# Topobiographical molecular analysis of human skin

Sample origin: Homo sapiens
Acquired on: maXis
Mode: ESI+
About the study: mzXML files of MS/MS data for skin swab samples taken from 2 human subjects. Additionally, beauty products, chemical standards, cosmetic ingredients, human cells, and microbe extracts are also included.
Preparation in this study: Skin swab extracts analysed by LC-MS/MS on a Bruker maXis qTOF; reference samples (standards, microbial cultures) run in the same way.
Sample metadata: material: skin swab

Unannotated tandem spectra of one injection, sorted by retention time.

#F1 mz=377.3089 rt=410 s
127.1463 113
133.0850 406
141.1624 66
149.0602 105
151.0939 99
161.1334 66
177.1109 99
183.2112 72
195.1213 999
196.1235 207
215.1228 66
217.1542 75
257.0290 63
271.2563 99

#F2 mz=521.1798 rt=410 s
105.0316 954
107.0816 533
160.9946 599
177.0884 999
179.0942 555
203.1178 533
251.1157 577
265.1856 555
275.1951 710
300.2986 666
353.3100 599
483.3809 799
485.0392 577
519.3620 799

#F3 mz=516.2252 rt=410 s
105.0320 310
107.0877 54
177.0896 999
178.0923 192
191.1797 50
213.1055 40
377.1959 216
378.1973 88
406.2433 67
415.2671 44
421.3455 55
496.3797 48
509.3443 40
513.3344 50

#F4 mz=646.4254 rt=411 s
138.0903 312
149.0572 106
156.0974 127
163.0732 83
315.1225 81
337.1022 154
448.3735 117
466.3862 999
467.3879 393
484.3925 169
485.3996 92
628.4420 308
629.4420 218
630.4487 112

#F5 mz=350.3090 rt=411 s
89.0580 47
105.0320 45
108.0713 36
113.1309 42
123.0894 34
133.0863 58
134.0889 39
141.1640 69
151.0950 999
183.2087 111
267.2421 36
271.2621 72
333.2975 239
334.2983 108

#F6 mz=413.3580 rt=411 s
107.0486 125
109.1040 169
159.1107 160
215.1781 238
216.1855 164
241.2154 130
255.2086 220
273.2525 130
347.1127 143
349.0997 147
393.3436 143
395.3651 999
396.3680 424
411.3585 182

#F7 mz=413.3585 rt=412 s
105.0699 179
119.0839 103
135.1153 130
147.1102 125
151.1111 99
159.1192 141
161.1321 190
177.0853 204
201.1579 103
255.2089 173
283.2401 101
395.3645 999
396.3680 249
411.2329 161

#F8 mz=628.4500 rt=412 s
93.0704 102
105.0679 138
159.1152 178
209.1548 120
311.2583 120
325.1991 102
337.0977 114
338.1078 132
395.3635 292
411.3586 105
413.3753 999
414.3832 268
420.2536 102
431.3925 343

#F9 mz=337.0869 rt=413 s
125.1360 581
149.1185 488
151.0995 511
160.9921 511
199.1450 511
215.0324 465
225.2226 999
226.2213 581
255.2122 557
293.2012 511
299.2555 906
300.2684 674
318.0686 534
321.1965 488

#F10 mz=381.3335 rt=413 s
105.0680 410
107.0672 480
119.0834 450
131.0842 439
133.0980 659
145.0998 999
148.1151 340
151.1483 420
159.1147 460
173.1286 420
195.1211 450
199.1507 330
213.1607 330
241.1928 570

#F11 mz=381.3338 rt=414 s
105.0679 612
119.0853 306
133.0991 999
134.1033 306
137.1311 355
145.0981 910
147.1130 620
157.1013 435
159.1145 660
161.1334 282
173.1319 805
196.1252 403
213.1604 274
241.1896 443

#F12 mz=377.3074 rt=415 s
113.0591 48
133.0856 280
151.0945 71
177.1101 123
195.1213 999
196.1241 111
223.1488 48
233.2237 48
244.1703 54
281.2458 52
306.1622 50
333.1316 50
338.0959 52
338.7287 54

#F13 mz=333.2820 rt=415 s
105.0315 168
106.0343 53
112.9999 67
119.0848 85
125.0583 67
133.0862 115
137.9355 53
149.0582 999
150.0644 99
151.0945 313
152.0999 74
217.0781 55
266.9921 55
285.1785 60

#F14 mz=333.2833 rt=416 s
105.0317 195
107.0714 66
133.0845 140
135.1154 66
137.1303 74
141.1648 66
149.0573 999
150.0636 187
151.0622 63
151.0959 567
160.1129 66
167.0725 85
182.1246 83
270.2212 66

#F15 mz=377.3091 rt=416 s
107.0693 66
125.1383 47
127.1457 48
133.0841 380
149.0579 43
151.0926 104
153.1292 52
177.1117 183
178.1090 99
183.2089 68
195.1213 999
196.1260 82
271.2597 84
337.1024 59

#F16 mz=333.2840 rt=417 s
105.0300 292
105.0526 66
109.0949 69
113.1353 63
119.0845 75
133.0833 177
149.0578 999
150.0628 190
151.0960 444
162.0991 58
165.0844 66
299.0794 66
315.2635 66
317.1655 69

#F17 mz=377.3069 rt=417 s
90.0591 69
107.0687 103
127.1453 63
133.0844 492
134.0868 127
151.0932 103
177.1110 94
184.2155 85
195.1209 999
196.1212 133
228.2050 69
281.2421 72
337.0881 124
375.3177 75

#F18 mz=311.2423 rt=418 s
117.0835 452
123.1161 471
125.0917 471
139.9887 415
141.1106 471
156.1058 434
161.1285 434
187.1467 528
191.1030 509
251.0152 452
293.2461 999
295.2702 471
309.1309 434
309.1755 434

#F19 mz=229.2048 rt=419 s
101.0599 226
103.0738 999
117.0901 614
125.0937 344
131.1058 377
135.1143 348
139.1109 244
145.1196 196
149.0567 388
149.1320 266
159.1355 203
173.1529 278
191.1778 448
209.1844 259

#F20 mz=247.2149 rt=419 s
103.0725 54
109.1010 40
145.0988 41
145.1204 41
149.1340 40
169.0958 41
187.1666 41
188.1787 41
191.1809 47
229.2151 999
230.0163 47
230.2185 148
245.0408 41
245.1309 56

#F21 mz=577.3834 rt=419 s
105.0687 108
107.0453 104
267.1573 97
285.1733 131
303.1822 215
365.1364 155
397.3437 999
398.3475 284
399.3522 125
415.3535 97
416.3615 85
495.3650 106
501.2981 118
575.4104 625

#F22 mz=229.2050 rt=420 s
89.0591 213
101.0587 361
103.0732 999
109.0997 284
111.0793 296
117.0897 840
121.1010 284
125.0945 307
131.1076 301
135.1157 284
139.1110 231
149.1296 254
173.1497 213
191.1746 378

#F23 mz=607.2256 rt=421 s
105.0317 238
106.0379 48
163.0749 999
164.0780 175
221.1128 122
222.1272 34
267.1541 37
337.1062 36
365.1269 51
366.1402 54
419.3233 36
427.1734 66
445.3650 90
446.3719 57

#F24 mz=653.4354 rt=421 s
133.0839 76
143.0824 44
146.0873 44
227.1318 49
245.1376 58
311.2531 73
337.1027 999
338.1066 235
355.2822 56
365.1323 93
377.2150 61
644.8668 46
644.9386 121
651.4153 70

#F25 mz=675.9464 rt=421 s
149.0582 62
233.1479 39
305.1405 39
325.1892 60
337.1036 500
338.1109 96
343.1508 73
344.1519 83
360.1873 49
365.1341 999
366.1340 93
395.3130 41
409.3435 39
421.2531 36

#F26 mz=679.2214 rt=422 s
269.1928 39
271.1765 45
296.1845 45
337.1034 474
337.2303 42
338.1065 95
365.1347 999
366.1368 231
367.1375 46
428.2145 39
429.1943 40
675.9914 55
677.3455 46
677.4723 54

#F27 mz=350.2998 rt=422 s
97.0988 45
107.0672 42
111.1121 37
123.1160 37
128.1475 42
131.0855 42
133.0838 363
151.0950 999
152.0977 37
159.0305 39
183.2116 71
329.6879 55
333.2959 624
334.2977 141

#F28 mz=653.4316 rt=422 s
163.0751 46
311.2530 107
312.2592 59
337.1026 999
338.1070 209
342.2616 46
355.2834 85
365.1332 387
366.1406 67
596.3959 48
612.3982 50
634.1374 46
635.4528 59
651.4340 59

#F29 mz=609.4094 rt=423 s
105.0307 105
133.0846 135
159.1158 75
163.0739 312
221.1172 118
337.0993 160
369.1295 105
370.1328 84
395.3642 999
396.3669 437
411.3625 90
412.3566 100
601.4178 116
601.9272 133

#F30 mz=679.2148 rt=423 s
125.0994 83
127.1121 53
153.1243 53
163.1054 59
231.1062 47
252.2734 47
333.3018 64
337.1011 566
338.1060 112
365.1332 999
366.1383 297
615.4277 57
677.3954 112
677.4405 115

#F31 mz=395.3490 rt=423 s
131.0841 209
133.0870 314
133.0988 270
145.0992 462
147.1155 277
159.1154 364
161.1296 153
173.1321 210
187.1471 150
195.1205 996
213.1622 173
255.2082 204
377.3240 999
378.3269 195

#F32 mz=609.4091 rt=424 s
105.0322 139
163.0731 295
221.1143 183
256.2614 105
257.2657 103
393.3493 146
395.3656 999
396.3671 297
411.3585 334
412.3599 119
429.3715 160
447.3819 228
531.3839 224
532.3912 117

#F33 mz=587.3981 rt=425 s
117.0898 454
133.0837 493
146.0992 363
193.1089 350
233.1113 311
311.2492 519
410.3517 402
445.0973 402
480.8064 324
578.9030 999
579.4030 817
579.9086 415
581.8850 506
585.3870 428

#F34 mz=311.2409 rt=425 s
105.0321 279
126.0585 338
159.1132 338
193.1503 294
197.1301 308
271.2614 294
272.2578 294
275.1999 367
283.1375 294
285.2591 353
291.2675 294
294.2030 294
309.1272 999
309.1663 308

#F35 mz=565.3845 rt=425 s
133.0859 775
177.1126 333
272.2611 186
325.1987 218
342.4124 192
365.1400 179
416.3014 173
487.3189 173
556.8958 794
557.3940 999
557.8945 352
558.4051 179
559.3663 250
563.3295 192

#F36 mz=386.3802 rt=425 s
109.0969 67
111.1117 67
177.1603 73
209.2009 76
255.1393 70
293.1673 79
318.1325 79
338.3767 82
350.3727 152
351.3795 88
351.4105 70
368.3866 999
369.3877 341
384.2674 104

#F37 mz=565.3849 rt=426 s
102.0663 339
133.0829 309
177.1094 151
261.1066 173
293.2134 147
325.1973 302
534.8810 181
556.8932 999
557.3953 656
557.8922 249
559.3707 479
560.3787 188
562.4692 317
563.3595 241

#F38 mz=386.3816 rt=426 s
147.1127 53
179.1027 61
184.1424 56
193.1973 53
204.1108 53
243.1958 56
282.1181 56
343.1854 56
350.3724 68
368.3861 999
369.3882 331
370.3996 80
371.2878 56
383.3054 56

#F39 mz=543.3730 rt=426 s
133.0829 108
177.1081 100
221.1354 119
329.3160 103
337.1013 163
436.7743 121
501.3556 95
534.8810 999
535.3826 453
535.8855 156
537.3623 174
537.8608 124
540.4482 105
541.4229 113

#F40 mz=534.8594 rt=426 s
102.0683 485
133.0835 940
134.0866 911
235.1307 397
275.1952 470
287.1763 470
328.2688 426
436.7796 397
439.7488 411
512.8926 411
526.3727 999
526.8707 500
531.3591 602
532.3526 705

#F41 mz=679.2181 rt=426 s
107.0837 78
295.2236 61
303.2401 54
337.1034 684
338.1111 148
339.1115 59
365.1336 999
366.1384 467
367.1377 76
439.1778 67
557.4022 65
558.4005 67
677.3532 176
677.4493 107

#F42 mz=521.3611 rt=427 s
102.0664 147
133.0830 214
177.1098 77
221.1417 98
325.1918 69
414.7672 86
504.3615 82
512.8684 999
513.3723 408
513.8748 128
515.3477 196
515.8513 126
516.3441 84
519.3565 79

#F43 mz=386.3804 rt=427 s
109.1260 57
113.0592 57
118.9972 59
121.0993 65
131.0514 70
169.1192 57
215.1084 57
223.2049 57
286.2911 62
313.2685 81
337.1865 62
350.3702 156
368.3864 999
369.3907 121

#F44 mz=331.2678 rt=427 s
105.0326 271
109.1198 71
123.1171 148
127.1435 68
149.0579 999
150.0609 163
165.1686 78
221.2264 87
222.2287 82
239.2367 290
240.2396 181
257.2478 78
313.2712 474
314.2740 181

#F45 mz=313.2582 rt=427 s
105.0327 421
109.0617 122
140.9972 128
149.0579 999
150.0548 134
156.0958 177
177.0891 305
211.1668 134
235.2056 146
265.2150 134
275.0766 122
275.2118 140
296.1707 146
311.2501 122

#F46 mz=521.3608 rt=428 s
133.0832 104
177.1111 82
187.0948 78
327.7573 151
415.2611 74
417.2388 76
504.3731 71
512.8695 999
513.3705 638
513.8734 138
514.3679 76
515.3491 398
515.8455 93
519.3552 65

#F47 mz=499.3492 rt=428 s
133.0851 184
177.0876 81
177.1108 68
243.1429 76
265.1629 78
377.2003 79
384.2372 89
392.7419 103
490.8571 999
491.3579 613
491.8548 243
492.3564 103
493.3369 179
493.8362 162

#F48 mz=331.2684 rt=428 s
105.0307 222
124.1195 61
135.1176 64
149.0584 999
150.0606 215
164.9590 61
239.2362 79
240.2375 105
298.2646 64
308.8954 64
310.2037 64
313.2067 61
313.2733 156
329.1193 61

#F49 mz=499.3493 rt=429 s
111.0428 145
177.0907 305
177.1105 250
337.0910 90
401.2137 183
481.3514 107
482.3861 247
484.3853 96
490.8580 999
491.3586 285
491.8584 195
493.3309 404
493.8383 203
496.4082 90

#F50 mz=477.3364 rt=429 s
102.0650 71
133.0844 76
177.1114 93
285.2763 108
370.7321 139
371.2371 75
373.2085 86
373.7098 85
468.8423 999
469.3434 618
469.8445 204
471.3190 290
471.8245 153
475.3371 85

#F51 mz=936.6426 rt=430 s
107.0466 666
120.0840 749
143.0846 694
196.1237 777
221.1185 638
373.2494 666
395.3640 971
515.3328 638
594.4504 694
660.8066 666
712.0746 638
736.0678 721
919.6602 999
934.6387 999

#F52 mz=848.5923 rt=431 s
125.1295 166
133.0835 282
146.1065 128
177.1088 269
219.1247 137
221.1407 256
265.1625 213
285.2791 269
507.3291 132
521.5089 137
568.2692 154
831.6003 999
832.6013 470
846.5374 124

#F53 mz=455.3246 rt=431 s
325.2952 126
340.2058 176
348.7203 129
351.1982 202
435.3602 151
438.3288 110
446.8301 999
447.3326 463
447.8331 309
448.3240 113
449.3095 217
449.8113 120
450.3136 129
453.3188 142

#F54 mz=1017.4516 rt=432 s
256.1662 657
257.1057 683
379.9770 710
427.2070 999
429.2848 920
545.2329 867
589.3912 710
599.2786 867
610.2601 657
689.0952 947
695.3643 710
771.8504 657
818.0637 710
1015.4777 762

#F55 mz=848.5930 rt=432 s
117.0893 208
133.0830 382
134.0827 200
177.1108 239
221.1322 239
285.2754 322
329.3046 182
397.2367 313
427.2128 135
461.3767 135
831.6020 999
832.6049 456
833.6093 226
845.5270 178

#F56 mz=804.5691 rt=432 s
117.0871 147
133.0837 180
134.0874 167
184.0713 180
221.1350 167
285.2742 141
329.3023 219
353.2100 131
397.2408 223
441.2678 128
547.4048 134
787.5782 999
788.5808 485
789.5818 197

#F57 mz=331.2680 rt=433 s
105.0328 146
109.0989 174
123.1137 138
125.1299 76
137.1336 83
149.0582 471
150.0626 84
151.1466 87
165.1640 79
239.2344 421
240.2379 96
257.2453 177
313.2717 999
314.2759 278

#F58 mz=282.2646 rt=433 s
97.0981 299
100.0739 219
111.1155 282
114.0892 322
125.0946 256
125.1310 295
128.1040 412
135.1150 222
149.1309 275
191.1766 275
240.2313 262
243.2304 362
247.2386 780
265.2512 999

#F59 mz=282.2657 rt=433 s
97.0997 194
111.1153 235
114.0903 243
123.1153 179
125.0941 211
125.1308 147
128.1056 172
135.1157 329
142.1201 174
149.1312 232
243.2317 165
247.2397 999
265.2503 771
266.2542 164

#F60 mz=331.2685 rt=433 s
95.0835 134
105.0326 151
109.0995 245
123.1160 159
137.1310 182
149.0581 848
150.0607 70
165.1632 84
221.2229 90
239.2346 490
240.2383 189
257.2448 143
313.2713 999
314.2745 234
